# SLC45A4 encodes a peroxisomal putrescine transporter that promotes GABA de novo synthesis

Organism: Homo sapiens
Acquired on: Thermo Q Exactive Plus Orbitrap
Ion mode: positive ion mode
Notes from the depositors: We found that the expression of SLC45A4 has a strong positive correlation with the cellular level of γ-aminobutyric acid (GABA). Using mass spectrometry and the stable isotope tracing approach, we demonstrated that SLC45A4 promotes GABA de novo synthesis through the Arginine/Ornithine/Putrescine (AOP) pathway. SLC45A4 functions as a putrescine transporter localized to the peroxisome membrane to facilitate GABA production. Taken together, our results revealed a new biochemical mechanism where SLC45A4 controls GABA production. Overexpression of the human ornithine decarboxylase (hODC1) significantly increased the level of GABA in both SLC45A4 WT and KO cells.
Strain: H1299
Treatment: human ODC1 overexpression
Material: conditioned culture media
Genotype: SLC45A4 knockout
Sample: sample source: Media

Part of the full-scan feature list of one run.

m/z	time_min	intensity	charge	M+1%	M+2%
552.911	3.87	5.5e6	1	17	-
569.937	3.87	4.2e6	1	17	-
597.912	3.87	2.8e6	1	20	5
614.939	3.87	2.7e6	1	22	-
535.884	3.87	1.6e6	1	17	-
576.911	3.87	1.3e6	1	21	-
595.933	3.87	1.3e6	1	23	-
588.959	3.87	9.3e5	1	18	-
214.988	3.87	4.9e5	-	-	-
619.882	3.87	8.7e5	1	24	7
612.942	3.87	4.8e5	1	32	-
550.915	3.88	3.6e5	1	17	-
175.001	3.89	6.5e5	-	-	-
139.988	3.89	4.6e5	-	-	-
104.993	3.90	4.0e5	-	-	-
199.001	3.92	9.8e6	-	-	-
240.028	3.92	3.4e5	-	-	-
200.997	3.93	3.9e6	-	-	-
157.974	3.93	4.1e5	-	-	-
200.005	3.94	6.6e5	-	-	-
202.994	3.94	5.4e5	-	-	-
132.102	4.01	1.6e7	1	7	-
86.097	4.01	2.4e6	1	6	-
419.276	4.04	9.0e5	-	-	-
88.051	4.06	4.6e6	1	2	-
538.880	4.06	1.0e6	-	-	-
598.913	4.06	4.1e5	-	-	-
554.906	4.08	2.2e7	1	19	4
571.933	4.08	1.8e7	1	20	4
537.879	4.08	6.1e6	-	-	-
578.906	4.08	5.2e6	1	20	5
552.911	4.08	4.3e6	1	17	-
569.937	4.08	3.3e6	1	16	-
597.912	4.08	2.4e6	-	-	-
614.939	4.08	2.4e6	1	21	6
535.884	4.08	1.2e6	1	16	-
595.933	4.08	1.0e6	1	26	-
576.911	4.08	9.3e5	1	20	-
588.959	4.08	7.5e5	1	19	-
612.942	4.08	4.0e5	1	32	-
581.919	4.08	3.7e5	1	20	-
540.891	4.18	3.1e6	1	18	5
557.917	4.18	2.5e6	1	17	4
600.923	4.18	1.3e6	1	19	5
583.896	4.18	1.3e6	1	16	-
564.890	4.18	8.2e5	1	19	5
523.863	4.18	6.0e5	1	16	-
595.933	4.18	4.0e5	-	-	-
538.896	4.18	3.7e5	1	22	-
299.110	4.22	4.1e5	-	-	-
104.107	4.26	5.0e7	1	0	-
105.111	4.26	2.8e6	1	2	-
365.136	4.27	5.7e5	1	21	-
586.907	4.27	4.5e5	1	20	-
261.110	4.30	4.6e5	1	15	-
75.056	4.31	1.1e6	-	-	-
569.881	4.34	4.1e5	1	16	-
384.208	4.38	6.4e5	-	-	-
102.128	4.39	3.2e5	-	-	-
526.875	4.40	5.7e5	-	-	-
543.901	4.40	4.3e5	1	19	-
118.123	4.44	4.5e5	-	-	-
383.204	4.45	3.2e6	-	-	-
102.067	4.49	3.4e5	-	-	-
132.102	4.51	2.2e7	1	7	-
86.097	4.51	5.2e6	-	-	-
202.084	4.53	3.6e5	-	-	-
87.100	4.53	3.2e5	-	-	-
270.155	4.55	6.0e5	1	12	-
335.106	4.56	1.1e7	1	17	1
540.891	4.59	2.5e6	1	18	4
557.917	4.59	2.0e6	1	17	5
569.937	4.59	1.9e6	1	17	-
564.890	4.59	7.1e5	1	21	7
600.923	4.59	5.8e5	-	-	-
591.938	4.59	5.2e5	1	29	30
523.863	4.59	5.1e5	1	16	-
337.103	4.59	4.9e5	-	-	-
588.959	4.59	4.5e5	1	17	-
574.912	4.59	3.9e5	1	35	-
554.906	4.59	1.4e7	1	18	4
571.933	4.59	1.1e7	1	19	5
537.879	4.59	3.8e6	1	17	4
578.906	4.59	3.1e6	1	19	5
597.913	4.59	9.2e5	-	-	-
595.934	4.59	5.7e5	1	20	-
576.911	4.59	5.7e5	1	22	-
583.896	4.59	5.5e5	1	14	-
552.911	4.60	2.6e6	1	18	-
614.939	4.60	8.1e5	1	26	-
535.884	4.60	7.3e5	1	15	-
581.919	4.60	3.4e5	1	23	-
150.059	4.74	3.1e6	1	6	5
133.032	4.74	3.8e5	-	-	-
231.084	4.74	5.2e5	1	9	-
595.934	4.76	4.0e5	1	18	-
353.117	4.77	2.3e6	1	17	4
118.087	4.91	1.0e7	1	6	-
176.140	4.91	6.2e5	-	-	-
104.108	4.98	8.3e6	1	5	-
